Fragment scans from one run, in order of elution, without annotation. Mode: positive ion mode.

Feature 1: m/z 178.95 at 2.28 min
101.00 100
102.00 8
108.49 9
119.09 8
131.54 10
138.00 8
148.54 10
157.03 9
162.97 8
179.15 14

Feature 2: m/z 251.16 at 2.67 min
122.06 7
129.06 7
146.00 8
164.40 7
189.16 7
205.63 6
207.95 9
234.95 8
251.08 7
251.16 100

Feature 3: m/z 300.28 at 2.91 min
123.12 2
140.14 7
140.17 2
141.15 2
179.97 3
224.45 2
263.72 2
298.32 5
300.28 100
300.33 3

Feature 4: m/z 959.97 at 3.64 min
144.52 9
273.15 6
319.10 6
546.05 6
603.75 6
798.78 7
888.30 6
899.82 6
940.63 7
959.96 100

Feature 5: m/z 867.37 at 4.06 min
230.91 7
423.07 7
426.96 7
453.17 100
454.17 51
454.81 7
455.18 18
456.17 9
669.83 7
784.26 8

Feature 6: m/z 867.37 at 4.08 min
239.76 5
343.00 4
438.19 4
453.17 100
454.17 24
455.16 17
456.16 6
458.73 5
685.11 5
732.91 5

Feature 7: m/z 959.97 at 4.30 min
245.68 10
791.78 8
800.36 8
821.12 8
839.68 7
862.14 8
869.36 6
874.76 7
910.44 7
959.97 100

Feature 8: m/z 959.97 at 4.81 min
273.17 7
670.94 7
807.33 8
808.92 9
842.11 8
851.63 8
864.38 8
879.75 7
884.61 8
959.96 100

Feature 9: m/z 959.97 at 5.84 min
132.99 6
273.15 7
274.14 7
431.06 6
804.93 6
828.80 6
859.83 7
872.67 6
891.23 7
959.96 100

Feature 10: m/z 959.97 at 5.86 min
301.19 8
389.17 7
534.78 7
615.74 6
697.98 6
802.80 6
864.33 6
907.35 6
937.83 8
959.96 100

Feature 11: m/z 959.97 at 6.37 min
277.18 7
677.68 7
695.76 6
842.88 8
847.02 7
848.26 6
910.23 8
912.88 6
959.97 100
960.07 9

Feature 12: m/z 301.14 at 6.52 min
127.60 5
142.93 4
172.09 4
175.12 4
221.11 4
245.08 5
258.28 10
299.26 5
301.14 100
301.22 4

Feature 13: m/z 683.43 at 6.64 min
202.09 4
259.12 5
294.93 4
520.95 4
597.32 2
610.69 4
683.35 4
683.43 100

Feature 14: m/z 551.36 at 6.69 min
158.97 3
259.12 3
403.94 3
439.83 3
466.24 4
510.25 4
527.50 3
527.99 3
551.35 100
551.50 4

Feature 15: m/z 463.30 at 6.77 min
111.04 5
142.07 5
156.08 4
217.09 5
287.81 5
337.17 7
377.19 8
379.19 5
419.18 8
463.30 100

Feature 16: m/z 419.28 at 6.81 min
127.04 2
142.06 2
210.04 1
215.10 1
225.19 2
288.16 1
293.14 2
417.21 2
419.18 36
419.28 100

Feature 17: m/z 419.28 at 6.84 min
218.92 2
271.17 2
300.23 2
361.18 2
376.17 2
382.17 2
419.18 22
419.22 2
419.28 100
419.47 2

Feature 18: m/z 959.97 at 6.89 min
90.97 10
273.14 9
289.40 9
416.95 9
509.23 10
770.40 10
828.02 8
943.25 8
959.96 100
960.26 9

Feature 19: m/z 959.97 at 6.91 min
159.97 10
226.96 9
607.69 9
793.21 8
806.80 9
861.62 9
862.24 8
889.19 8
892.41 9
959.96 100

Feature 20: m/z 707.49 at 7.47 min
158.97 19
220.94 9
226.95 12
242.93 10
420.04 10
502.24 11
574.03 9
689.16 11
690.99 12
707.49 100

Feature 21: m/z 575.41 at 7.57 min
128.96 7
313.27 8
329.17 9
376.82 8
442.34 7
447.83 8
491.50 7
499.99 8
575.41 100
575.57 14

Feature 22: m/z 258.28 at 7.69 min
111.08 9
152.12 10
157.12 10
178.99 13
189.17 12
203.15 9
207.18 9
256.26 10
258.28 100
258.34 9

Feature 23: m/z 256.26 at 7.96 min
102.09 4
131.47 2
133.07 2
157.50 3
179.00 2
193.40 2
205.02 2
236.93 3
256.07 2
256.26 100

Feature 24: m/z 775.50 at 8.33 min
161.12 8
226.95 16
293.20 8
311.26 7
486.87 7
549.49 11
555.93 8
681.20 8
694.03 9
775.50 100

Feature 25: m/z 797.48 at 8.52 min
158.96 7
226.95 22
466.26 7
541.23 9
548.64 7
732.75 6
734.07 7
747.78 6
794.60 6
797.48 100

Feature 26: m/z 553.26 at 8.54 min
226.95 8
273.95 6
288.91 6
418.88 5
445.07 6
517.29 6
518.81 5
518.85 6
553.18 6
553.26 100

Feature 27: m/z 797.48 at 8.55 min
195.00 20
205.11 12
351.18 9
522.62 10
543.24 9
792.11 9
794.55 9
795.55 10
797.25 9
797.48 100

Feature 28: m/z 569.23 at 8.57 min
158.97 5
226.95 8
287.16 5
352.86 5
362.92 8
431.91 4
440.86 6
462.36 4
569.23 100
569.46 10

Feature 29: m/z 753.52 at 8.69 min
226.96 20
271.26 12
313.27 100
314.28 22
423.69 10
509.49 82
510.49 14
511.51 17
527.50 22
539.29 26

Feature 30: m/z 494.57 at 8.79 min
86.24 4
226.95 5
243.29 4
288.92 9
357.15 4
423.85 4
424.90 4
452.96 4
492.41 4
494.57 100

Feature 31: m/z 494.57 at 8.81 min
226.95 11
270.31 6
285.95 4
288.93 6
356.91 5
362.92 4
452.53 5
459.24 5
481.37 5
494.56 100

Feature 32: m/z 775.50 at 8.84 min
185.14 9
226.95 12
271.27 8
312.27 8
430.91 14
549.49 38
550.49 22
643.10 8
775.50 100
775.79 9

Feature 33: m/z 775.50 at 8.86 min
210.99 5
212.98 5
249.00 6
288.92 9
311.25 10
473.81 6
549.48 18
550.48 12
773.50 6
775.50 100

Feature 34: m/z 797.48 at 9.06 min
153.04 4
226.95 7
239.24 4
270.99 4
362.93 6
435.33 4
525.81 4
541.24 5
793.56 5
797.48 100

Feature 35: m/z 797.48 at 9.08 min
158.97 4
181.98 4
226.95 4
288.99 4
382.29 3
423.22 4
690.79 4
794.57 6
795.56 5
797.48 100

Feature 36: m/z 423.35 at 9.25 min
220.93 8
262.89 5
268.96 6
312.75 8
339.25 6
347.78 8
385.23 6
393.00 9
423.13 8
423.35 100

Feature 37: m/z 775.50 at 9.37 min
117.10 7
158.96 7
226.95 13
231.06 9
242.93 7
434.86 7
549.48 36
550.48 19
566.91 7
775.50 100

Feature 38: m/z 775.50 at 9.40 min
226.95 34
274.15 9
430.91 14
522.60 9
549.48 47
550.48 17
775.50 100
775.61 8
775.64 11
775.87 13

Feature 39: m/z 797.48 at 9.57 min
158.96 4
226.95 7
286.97 3
320.86 4
353.10 3
367.21 4
382.99 4
541.24 3
730.68 3
797.48 100

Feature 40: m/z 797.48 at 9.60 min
184.07 7
290.99 7
301.21 7
306.90 8
381.28 7
398.36 9
439.21 8
682.45 7
794.51 9
797.48 100

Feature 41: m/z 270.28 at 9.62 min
156.12 4
166.99 5
192.00 4
193.32 4
200.44 4
200.97 5
221.14 4
225.86 4
268.27 6
270.28 100

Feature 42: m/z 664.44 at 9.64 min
158.96 10
381.33 9
392.35 9
456.83 10
504.31 11
524.83 14
549.78 9
558.78 10
662.47 13
664.44 100

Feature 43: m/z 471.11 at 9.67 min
116.06 6
128.15 3
172.12 19
286.04 9
395.16 4
423.71 3
468.54 3
471.11 100
471.21 3
471.33 7

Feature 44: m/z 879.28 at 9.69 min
172.12 13
173.12 5
268.02 5
270.03 4
286.03 7
471.10 100
472.11 22
473.10 57
474.10 11
475.11 5

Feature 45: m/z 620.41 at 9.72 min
193.09 8
264.13 10
362.93 9
483.78 11
485.10 11
545.45 9
617.92 11
618.43 14
620.24 11
620.41 100

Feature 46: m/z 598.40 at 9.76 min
226.95 14
241.16 6
263.13 5
294.93 7
362.93 13
498.89 5
595.91 7
596.42 17
598.40 100
598.46 7

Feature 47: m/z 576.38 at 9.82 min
144.08 14
180.18 11
419.20 10
421.78 11
502.78 13
509.71 13
541.34 12
573.41 16
573.90 10
576.39 100

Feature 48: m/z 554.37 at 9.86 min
243.07 7
332.88 6
470.81 6
539.49 6
543.38 7
543.89 6
551.84 8
552.56 6
554.25 7
554.37 100

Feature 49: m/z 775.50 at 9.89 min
158.96 22
226.95 18
487.39 9
497.30 9
522.59 9
549.48 27
550.50 9
775.50 100
775.57 11
775.87 11

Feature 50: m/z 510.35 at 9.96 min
172.12 6
242.93 6
257.30 6
358.78 6
373.21 6
469.80 6
499.35 6
508.58 79
510.34 100
510.57 20

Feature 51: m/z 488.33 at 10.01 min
188.11 8
216.94 10
226.96 11
351.21 8
477.35 9
477.84 16
478.34 8
485.35 8
486.50 12
488.34 100

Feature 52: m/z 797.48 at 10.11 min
226.95 21
236.15 5
320.87 6
465.25 5
498.91 7
522.59 5
660.80 6
661.81 6
768.81 5
797.48 100

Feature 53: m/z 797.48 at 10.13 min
158.97 7
226.95 12
320.86 6
362.93 8
592.81 16
660.80 11
795.40 6
795.55 6
797.39 6
797.48 100

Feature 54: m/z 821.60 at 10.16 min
184.09 9
223.79 7
226.95 24
362.93 12
366.31 7
523.61 8
581.25 7
637.41 7
695.34 8
821.60 100

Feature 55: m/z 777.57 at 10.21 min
173.13 5
226.95 12
231.09 5
305.18 8
305.22 6
442.88 7
549.48 13
663.83 5
775.50 15
777.56 100

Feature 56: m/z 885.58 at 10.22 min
410.48 22
413.26 24
414.26 15
430.92 11
494.57 15
495.30 100
496.30 29
496.38 11
705.79 12
881.62 15

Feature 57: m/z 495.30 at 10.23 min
106.97 1
226.95 4
242.28 1
294.94 1
362.93 1
417.90 1
430.91 1
430.96 1
495.30 100
495.57 22

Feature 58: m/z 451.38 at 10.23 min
182.90 5
228.23 5
308.69 5
337.85 5
382.29 4
384.77 5
413.26 12
416.77 5
423.94 6
451.38 100

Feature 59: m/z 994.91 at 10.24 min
123.68 5
226.95 8
252.87 5
463.88 7
522.60 100
523.60 35
524.60 18
525.77 6
731.29 5
994.90 11

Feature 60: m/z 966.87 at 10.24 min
226.95 17
451.39 11
494.56 100
495.30 15
495.57 37
495.63 13
496.31 15
496.58 11
694.81 11
966.87 14

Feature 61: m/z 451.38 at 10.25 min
135.05 2
158.96 2
309.69 2
370.49 2
381.29 3
390.52 2
400.84 2
405.33 2
449.32 2
451.38 100

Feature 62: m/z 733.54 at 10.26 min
158.97 11
226.95 32
263.12 15
430.92 13
447.29 8
451.37 8
460.93 10
522.59 16
566.88 11
733.54 100

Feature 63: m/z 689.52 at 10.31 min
200.95 7
226.95 6
421.91 9
434.88 9
488.78 7
492.73 8
642.20 7
685.41 10
687.37 7
689.52 100

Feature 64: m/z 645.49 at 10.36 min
158.96 8
226.96 16
311.31 8
364.95 8
442.93 9
474.80 12
492.59 8
628.49 9
637.22 10
645.49 100

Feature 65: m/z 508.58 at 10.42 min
226.95 5
294.58 4
311.17 4
334.22 4
416.80 4
474.31 4
489.54 4
505.51 4
508.33 4
508.58 100

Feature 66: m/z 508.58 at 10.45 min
158.96 4
226.95 10
242.92 4
352.37 4
376.91 4
450.80 4
452.80 4
493.55 5
505.83 4
508.58 100

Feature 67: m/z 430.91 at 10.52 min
57.84 6
102.09 7
158.96 11
226.95 100
284.27 6
311.32 7
320.86 5
428.30 10
429.21 6
429.32 6

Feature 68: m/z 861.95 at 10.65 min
158.96 15
226.95 12
320.86 7
322.79 8
522.59 100
523.60 40
524.60 9
692.94 8
797.47 19
798.48 10

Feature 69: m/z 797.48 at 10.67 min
184.89 13
226.95 37
270.99 10
362.93 15
430.91 12
498.90 10
660.81 15
793.56 10
794.54 10
797.48 100

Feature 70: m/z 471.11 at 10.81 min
128.14 12
172.12 20
173.12 14
200.97 11
286.03 13
402.80 9
468.54 11
469.30 13
471.11 100
471.33 10

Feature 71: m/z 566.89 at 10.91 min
158.97 26
226.95 100
294.94 28
362.93 86
363.93 12
364.93 13
430.91 49
498.91 13
564.61 12
566.62 16

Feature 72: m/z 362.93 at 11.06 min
70.10 9
158.96 96
159.01 8
175.12 8
195.10 8
205.92 8
226.95 100
228.96 8
249.94 9
250.88 7

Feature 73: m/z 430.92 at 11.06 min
158.96 32
180.14 5
226.88 5
226.95 100
227.96 14
260.89 5
282.99 5
428.39 5
429.26 8
431.17 9

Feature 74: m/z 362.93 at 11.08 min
64.07 7
72.89 6
158.97 87
159.97 7
226.95 100
286.30 6
332.19 6
360.33 11
361.15 10
363.24 10

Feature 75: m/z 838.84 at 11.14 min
158.96 12
226.95 100
362.93 20
430.91 11
431.92 10
566.89 24
584.26 10
592.73 9
634.87 16
702.86 28

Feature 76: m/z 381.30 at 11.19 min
133.01 9
215.08 12
217.12 8
259.15 9
273.17 11
300.17 10
315.21 20
342.22 100
343.22 28
381.29 10

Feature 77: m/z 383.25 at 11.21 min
175.06 7
234.11 7
259.15 8
315.21 14
342.22 100
343.22 16
344.22 39
345.23 12
383.26 13
383.27 7

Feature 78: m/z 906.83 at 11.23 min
158.96 25
226.95 100
362.93 43
498.91 16
566.89 18
634.88 35
702.87 20
770.85 28
838.84 17
904.57 16

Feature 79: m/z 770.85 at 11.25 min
158.96 18
226.95 100
362.93 56
430.91 23
498.90 89
566.89 45
634.87 28
702.87 13
768.68 11
770.85 12

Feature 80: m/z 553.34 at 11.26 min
185.10 4
254.29 5
441.22 10
442.22 4
497.28 100
498.28 25
499.29 5
550.63 18
551.63 5
553.63 4

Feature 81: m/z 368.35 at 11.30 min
184.89 3
252.88 3
282.32 92
282.37 4
283.32 16
308.33 17
326.34 51
327.34 9
328.34 4
368.35 100

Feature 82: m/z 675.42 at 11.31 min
132.99 8
133.98 8
146.12 16
158.96 29
226.95 10
227.96 13
251.16 9
362.93 9
374.40 9
675.42 100

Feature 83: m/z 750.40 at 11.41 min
226.95 18
273.15 11
331.14 10
362.93 11
709.38 100
710.38 69
711.38 72
712.38 17
746.85 8
747.85 19

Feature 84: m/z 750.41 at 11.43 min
226.95 6
693.35 6
695.36 7
709.38 100
710.38 46
711.38 36
712.39 17
713.38 7
746.84 7
747.84 7

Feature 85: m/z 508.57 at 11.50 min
226.95 6
256.26 9
284.30 3
430.72 3
506.55 3
508.55 100
508.58 92
508.69 4
508.74 3
508.88 3

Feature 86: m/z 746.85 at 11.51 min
226.95 4
653.31 4
693.34 6
694.35 3
709.38 100
710.38 46
711.38 20

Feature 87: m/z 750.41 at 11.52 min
693.35 4
709.38 100
710.38 46
711.38 53
712.38 18
713.38 4

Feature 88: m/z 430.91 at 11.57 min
55.92 9
141.58 7
158.96 18
169.07 8
199.68 7
226.95 100
227.08 8
227.96 12
362.23 9
431.27 7

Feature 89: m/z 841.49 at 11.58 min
158.96 27
226.95 93
301.21 17
362.93 23
430.91 20
566.89 26
583.25 46
634.88 16
839.50 100
841.49 18

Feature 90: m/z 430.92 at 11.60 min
158.97 17
160.31 5
184.89 5
226.95 100
227.94 6
228.85 6
320.86 4
428.31 10
429.33 5
431.27 6

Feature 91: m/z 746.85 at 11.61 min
693.35 4
709.38 100
710.38 29
711.38 15

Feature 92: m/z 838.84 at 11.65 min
226.95 100
362.93 53
430.91 62
498.90 28
584.25 19
634.89 36
702.87 66
703.87 17
825.93 15
838.85 32

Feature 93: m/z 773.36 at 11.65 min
158.96 16
226.95 100
362.93 24
417.01 25
430.92 19
473.07 42
498.89 24
566.90 23
634.87 19
773.35 92

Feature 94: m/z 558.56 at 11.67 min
136.88 9
158.96 16
226.95 11
230.06 11
313.98 9
404.32 9
420.87 10
556.54 10
558.48 10
558.56 100

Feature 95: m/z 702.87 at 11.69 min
158.96 16
226.95 69
289.09 18
345.16 9
362.93 36
363.92 9
430.92 100
498.90 28
500.90 8
566.89 34

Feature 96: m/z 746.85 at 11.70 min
693.35 6
709.38 100
710.38 31
711.38 15

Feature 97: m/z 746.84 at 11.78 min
653.32 4
693.35 5
694.35 4
709.38 100
710.38 33
711.38 17
746.62 3
746.84 6

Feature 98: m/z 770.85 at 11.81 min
158.96 17
226.95 100
362.92 25
430.91 42
498.90 52
499.90 22
566.89 40
634.88 26
702.86 16
770.67 11

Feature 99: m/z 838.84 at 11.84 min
226.95 100
362.92 39
364.94 20
430.92 96
431.92 26
498.90 23
566.88 48
702.87 99
770.85 62
838.83 42

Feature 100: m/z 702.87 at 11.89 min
158.97 28
226.95 100
294.94 13
362.93 15
430.91 57
432.92 13
439.21 8
498.90 20
634.87 9
702.86 9

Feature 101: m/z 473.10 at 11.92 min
158.96 11
172.12 20
200.95 12
266.99 13
336.93 12
471.10 100
471.33 34
473.10 40
473.34 13
473.49 19

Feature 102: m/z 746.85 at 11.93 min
226.95 23
409.02 9
430.91 10
709.38 100
709.47 9
710.38 41
711.38 17
743.61 9
746.63 10
746.85 14

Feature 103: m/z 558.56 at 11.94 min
158.96 8
226.95 12
264.27 8
277.17 8
362.93 12
369.88 8
461.23 9
555.34 8
556.54 26
558.55 100

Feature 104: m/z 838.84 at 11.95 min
226.95 100
294.94 12
362.93 42
364.92 14
430.91 22
566.89 13
636.88 14
702.86 53
770.85 12
838.84 17

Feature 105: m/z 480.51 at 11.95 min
226.96 5
228.23 5
256.26 18
312.33 6
340.36 5
382.15 5
441.32 7
477.47 7
478.25 7
480.51 100

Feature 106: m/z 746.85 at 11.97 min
226.95 17
273.14 8
442.88 7
693.34 9
709.38 100
710.38 23
711.38 14
744.84 10
746.63 7
746.85 37

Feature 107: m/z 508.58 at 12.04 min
256.26 13
305.18 6
439.14 6
440.17 6
471.11 9
499.36 7
506.36 6
506.53 11
508.33 6
508.58 100

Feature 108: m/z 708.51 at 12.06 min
439.21 24
495.27 100
496.27 30
551.33 54
552.33 15
607.39 41
608.39 13
663.45 60
664.46 33
708.52 91

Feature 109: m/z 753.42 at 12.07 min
226.95 10
430.92 9
685.43 100
686.44 38
687.45 9
709.39 41
710.38 22
711.38 35
712.38 15
753.42 20

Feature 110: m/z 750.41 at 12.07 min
226.95 22
685.44 100
686.44 35
686.59 9
709.38 53
710.39 25
711.38 32
712.38 14
713.39 9
746.85 8

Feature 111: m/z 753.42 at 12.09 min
226.95 18
685.44 100
686.44 51
687.44 15
688.45 11
709.38 26
710.38 15
711.37 34
713.39 9
753.42 15

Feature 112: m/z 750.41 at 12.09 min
158.97 11
226.95 8
685.44 100
686.44 38
687.44 11
709.38 50
710.38 25
711.38 31
712.38 13
747.86 8

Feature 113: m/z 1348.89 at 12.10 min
226.96 5
227.00 6
263.13 4
403.88 4
498.92 6
685.25 5
685.44 100
686.44 35
687.45 16
1348.88 21

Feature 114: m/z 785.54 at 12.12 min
108.07 14
122.10 100
123.09 22
124.09 45
158.96 16
243.94 14
495.27 16
551.33 15
685.43 49
686.44 40

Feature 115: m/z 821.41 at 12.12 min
156.14 9
161.11 15
162.11 12
226.95 21
273.14 12
430.91 14
481.52 9
685.43 100
686.43 56
687.44 13

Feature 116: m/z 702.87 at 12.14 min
158.96 40
226.95 98
227.96 20
294.94 21
362.93 52
430.91 100
495.26 31
498.90 27
566.89 23
702.87 21

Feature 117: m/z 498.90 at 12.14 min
158.97 28
226.95 100
227.96 6
294.94 13
362.92 30
430.91 7
495.57 12
496.31 9
496.56 9
496.81 6

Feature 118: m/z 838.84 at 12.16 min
158.97 25
176.14 12
226.95 100
294.94 9
362.92 12
430.91 25
498.90 16
566.88 19
634.88 22
703.86 9

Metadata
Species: Cyanobacteria
Acquired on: maXis
Preparation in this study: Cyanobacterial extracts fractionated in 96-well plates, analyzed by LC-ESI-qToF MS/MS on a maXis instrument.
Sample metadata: method: LC-ESI-qToF MS/MS, maXis
Title: Cyanobacteria
